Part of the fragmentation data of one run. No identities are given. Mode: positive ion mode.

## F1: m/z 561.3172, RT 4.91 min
strong (>30%): 373.2213 543.3152 401.2177 525.3046 387.2365 213.1119 227.1273 369.2246 374.2266 544.3187
medium (5-30%): 355.2110 245.1375 415.2293 356.2123 526.3099 402.2204 383.2072 388.2431 370.2314 125.0948 559.3162 157.0857 527.3210 231.1216 416.2292 384.2111 107.0845 111.0800

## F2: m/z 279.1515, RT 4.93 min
strong (>30%): 277.1712 121.1044 200.1207 191.0817 202.1650 192.0917 245.1819
medium (5-30%): 174.1311 184.1002 225.1107 168.1080 231.9269 235.1901 250.1253 262.2615 104.0652 204.1827 261.1855 263.1638 95.0476 109.1039 145.0925 163.0707 179.0663 183.1115 243.2153 261.1133 107.0803

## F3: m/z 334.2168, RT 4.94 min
strong (>30%): 149.0592 105.0336
medium (5-30%): 171.1033 150.0614 189.1086 133.0993 275.1533 332.1717 252.1196 207.1794 220.1715 224.1185 121.0650 196.9943 225.1107 271.0954 273.0401 301.0983 305.1239 317.2087 108.0577 238.1907 290.2074 313.0793 324.1762 99.0527 151.1169 197.1115

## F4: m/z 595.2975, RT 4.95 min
strong (>30%): 337.1028 577.3271 593.3364 365.1375 229.0685 279.1546 366.1411 337.2068 558.3467
medium (5-30%): 106.0746 230.0505 431.1579 545.3634 123.1014 251.1609 299.1662 309.1868 143.0808 305.2004 316.2812 451.2730 99.0428 201.0697 203.1075 207.0736 209.1621 281.1277 407.2696

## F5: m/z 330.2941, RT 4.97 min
strong (>30%): 294.2782 149.0583
medium (5-30%): 105.0333 312.2874 264.2668 211.2033 295.2804 262.2511 251.2038 277.2522 294.2119 277.2195 293.2094 276.2673
weak (<5%): 150.0659 265.2697 127.1106

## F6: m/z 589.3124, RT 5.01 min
strong (>30%): 401.2160 571.3120 227.1271 383.2069 553.2988 415.2319
medium (5-30%): 213.1112 397.2210 572.3116 554.3010 402.2217 416.2353 384.2061 139.0739 535.2846 125.0957 228.1301 97.1002 398.2265 536.2930 403.2213 107.0843 245.1367
weak (<5%): 157.0853 573.3127 111.0794

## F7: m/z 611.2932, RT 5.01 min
strong (>30%): 609.3168 401.2076 365.1304 403.2218 441.2477 493.2364 424.1950 107.0864 323.2068 608.3105 253.1478 572.3137 197.0843 229.1332 337.2128 231.1192 574.3287 158.0975 404.2468 233.0789 241.1269 319.2373 213.1061 327.2119 444.1833 530.7807 112.0832 135.0769

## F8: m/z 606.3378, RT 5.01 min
strong (>30%): 571.3105 401.2158 553.2984 227.1283 415.2309 572.3158 383.2052
medium (5-30%): 365.1317 125.0956 402.2216 589.3176 397.2200 213.1106 261.1107 535.2888 228.1324 569.3381 189.1155 606.3421 97.1010 554.3037 384.2077 107.0860 555.3090 573.3155 111.0801 366.1368 416.2341

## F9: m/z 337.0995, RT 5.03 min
strong (>30%): 337.1035
medium (5-30%): 335.2173 335.1846
weak (<5%): 123.0815 317.1450 218.2024 226.1052 293.2050 155.1070 291.1870 136.1164 179.0057 257.2405 294.0233 319.1308 134.1082 263.2025 269.0730 320.2241 325.6563 233.1032 235.1292 263.0993 313.1884 91.0553 201.1487 207.1422 217.1581

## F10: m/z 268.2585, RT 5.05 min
strong (>30%): 251.2000 233.1852 238.2544 207.1375 250.2519 215.1754 243.0479 137.0970 153.0921 181.0806 190.0909 241.1300 99.0824 121.0968 181.1555 210.1086 91.0435 171.9812 209.1990 239.1951 105.0716 109.0998 123.1168 139.1110 235.1292 245.0108 248.1283 95.0476

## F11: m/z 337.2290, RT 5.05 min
strong (>30%): 337.2325
medium (5-30%): 335.2194 335.1827 303.1598 168.0719 318.2045 103.0597 93.0693 287.0897 107.0803 167.0791 177.1268 178.0833 261.1326 265.1413 322.0962 105.0308 137.0938 152.1500 321.1580
weak (<5%): 162.0492 190.0745 235.1701 275.1632 91.0587 153.0489 159.0765 207.1337

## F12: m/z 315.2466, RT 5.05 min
strong (>30%): 149.0596 279.2299
medium (5-30%): 105.0322 261.2149 147.1153 165.1260 150.0642 135.1139 277.2106 163.1449 195.1383 297.2002 181.1169 97.0995 220.2099 251.1955 280.2297 183.0254 255.1117 161.1292 165.0902 259.1989 263.1606 153.0911 179.1461 295.2314 299.2607 95.0833

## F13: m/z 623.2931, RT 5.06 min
strong (>30%): 209.0792 395.2467 621.3583 620.3798 477.2563 585.3189 621.4195 323.1212 365.1279 585.3610 307.1748 435.1944 312.1620 337.1002 372.1975 478.2123 120.9973 227.1241 269.1122 112.0833 123.0779 489.2840 523.3231 579.3428 607.7245 410.2281 591.1892 603.3738

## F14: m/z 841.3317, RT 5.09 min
strong (>30%): 481.2242 279.1708 193.0974 227.1319 203.0821 541.2391 223.1554 421.1864 589.3392 670.5696 839.4152 122.0647 501.3279 549.7643 647.1670 91.0549 128.0629 157.1032 211.1534 502.2943 676.2965 123.0772 136.0849 287.1472 155.0898 338.1995 376.2590 379.9005

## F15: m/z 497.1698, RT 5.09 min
strong (>30%): 497.1764
medium (5-30%): 155.1071 261.1087 165.1261 167.1107 262.1153 495.2841 251.1594 141.1279 256.1099 494.2877 292.1957 461.3169 149.1268 273.1848 351.2068 209.1502 447.3043 141.0878 246.1637 436.3255 107.0989 121.0959 129.0547 147.1107 151.0950 197.1312 250.1569

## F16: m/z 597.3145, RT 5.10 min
strong (>30%): 595.3427 125.0944
medium (5-30%): 107.0876 121.0651 249.0920 541.3245 149.1001 370.2267 413.2242 171.0986 439.2480 559.3287 583.3124 212.0874 594.3278 245.1413 183.0470 227.1627 475.7850 228.1287 426.2266 193.0768 241.1384 389.2277 477.2389 133.0994 189.1315 229.1552

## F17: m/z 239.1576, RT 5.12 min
strong (>30%): 239.1603 163.0747 105.0330
medium (5-30%): 164.0773 106.0388 95.0857 219.2110 223.0277 210.0886 102.0209 127.0749 215.0423 183.1466 201.1657 111.0501 123.1157 179.0851 183.1035 99.0407 138.0602 203.0849 95.0457 175.1085 196.0775 203.1813
weak (<5%): 137.0971 158.0852 165.1593

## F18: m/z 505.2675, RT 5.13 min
strong (>30%): 503.3292 487.2742 502.2474 503.2972 107.0516 317.1682 135.0816 109.0666 197.0447 208.8915 327.1939 283.1536 289.1830 314.2556 177.1322 197.1256 209.1186 279.2115 377.1697 391.2097 191.1396 198.1374 265.1480 305.1380 309.2253 340.1878 441.2523 119.0848

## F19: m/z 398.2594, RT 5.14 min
strong (>30%): 300.2887
medium (5-30%): 301.2916 193.1216 282.2846 175.1085 380.2670 206.1592 358.1749 370.1866 191.1011 183.0970 365.2001 207.1380 259.1626 387.1933 180.1829 226.2428 273.1421 302.1102 384.7365 153.1277 165.0852 166.0958 213.1253 264.2617 283.2825 306.1634 335.2408

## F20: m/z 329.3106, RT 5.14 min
strong (>30%): 268.2617 149.0595
medium (5-30%): 269.2645 105.0326 293.2011 311.1898 155.1059 292.1957 309.2079 133.1017 147.1185 263.2015 95.0825 298.1527 235.1354 135.1174 175.1522 176.9841 221.1019 247.1348 268.1314 281.1383 311.1477 312.1971 97.0996 99.0448 123.1169 141.0901

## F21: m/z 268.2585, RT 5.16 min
strong (>30%): 178.0552 245.0936 169.0496 125.0959 133.0627 254.0979 251.0506
medium (5-30%): 155.1095 182.0880 113.0591 153.0905 227.0808 201.8232 151.1144 182.9986 236.0896 240.0877 251.2019 156.0444 160.0082 227.1438 119.0843 135.0811 172.1377 109.1018 147.0051 191.0708 249.1453

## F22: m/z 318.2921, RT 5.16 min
strong (>30%): 316.3188
medium (5-30%): 300.2892 282.2765 97.1015 301.2881 150.0609 105.0716 137.1279 258.1949 109.1010 179.1781 233.1366 123.0815 231.0437 265.1805 283.2829 106.0726 126.0973 202.0887 283.1620
weak (<5%): 105.0391 156.1065 163.0784 195.1014 251.0412 285.1594 106.0313 123.0418

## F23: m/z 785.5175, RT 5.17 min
strong (>30%): 268.2624 371.3260
medium (5-30%): 269.2647 372.3282
weak (<5%): 438.1870 437.1913

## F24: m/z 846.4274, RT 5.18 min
strong (>30%): 415.2093 437.1935 119.0852 416.2125
medium (5-30%): 432.2361 135.0798 433.2438 107.0864 281.1336 435.2675 120.0903 438.1969 417.2149 103.0524 173.1303 161.0952 136.0863 843.4876 111.0450 295.1164 296.1168 363.2117
weak (<5%): 842.3447 245.0326 277.1042

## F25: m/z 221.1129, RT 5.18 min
strong (>30%): 105.0331 163.0746
medium (5-30%): 164.0767 106.0367 177.0554 163.1113 177.1665 187.1447 154.1330 165.1158 199.0815 143.0237 219.0902 139.0758 102.0430 111.0752

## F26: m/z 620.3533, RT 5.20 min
strong (>30%): 415.2314 227.1275 585.3249 567.3127 416.2346 397.2226 586.3325
medium (5-30%): 125.0944 568.3162 107.0869 618.3573 153.0882 603.3320 587.3353 604.3325 601.3508 365.1323 398.2230 189.1122 417.2309 245.1414 366.1436 401.2147 154.0911 307.1950 109.0998 457.5030 283.1252

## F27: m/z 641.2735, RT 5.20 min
strong (>30%): 641.2809 227.0601
medium (5-30%): 227.1250 638.3773 267.1572 245.0698 439.2476 457.2308 623.3304 639.3301 123.0838 337.1091 125.0983 607.3472 127.0995 437.2022 399.2449 600.8968 607.7735 107.0845 191.0159 243.0667 268.0956 295.1052 345.2300 405.1339 485.1939 123.1124

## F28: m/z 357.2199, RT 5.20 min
strong (>30%): 163.0743 105.0334
medium (5-30%): 119.0826 342.3024 171.0978 138.0906 337.2313 121.1023 153.0883 157.1043 189.1096 202.1029 227.1918 273.1256 295.2384 328.1763 109.0998 147.1160 151.1145 183.1385 233.1276 348.6963 113.0929 125.0938 127.1094 201.1346 319.2233 334.1460

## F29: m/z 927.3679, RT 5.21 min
strong (>30%): 923.0158 924.0214
medium (5-30%): 507.2216 344.3234 922.0054 569.2551 129.0684 923.4276 143.0849 305.1828 308.2914 161.0914 567.2521 925.4789 565.9644 677.9719 181.1101 510.3018 786.3613 151.0827 175.9917 229.9239 296.9215 299.0562 321.9243 627.2656 111.0836 223.0722

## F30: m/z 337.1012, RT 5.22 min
strong (>30%): 337.1030 335.2177
medium (5-30%): 335.1792
weak (<5%): 191.1423 307.1695 322.2069 237.1395 280.1258 323.1819 151.0729 156.0941 203.1500 94.0385 136.1118 141.0523 195.0987 207.0651 262.1779 320.1866 274.1484 275.1633 321.1158 331.1978 119.0913 197.1173 275.2058 293.2263 301.0674

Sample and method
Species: Homo sapiens
Instrument: maXis
Material: skin swab
Title: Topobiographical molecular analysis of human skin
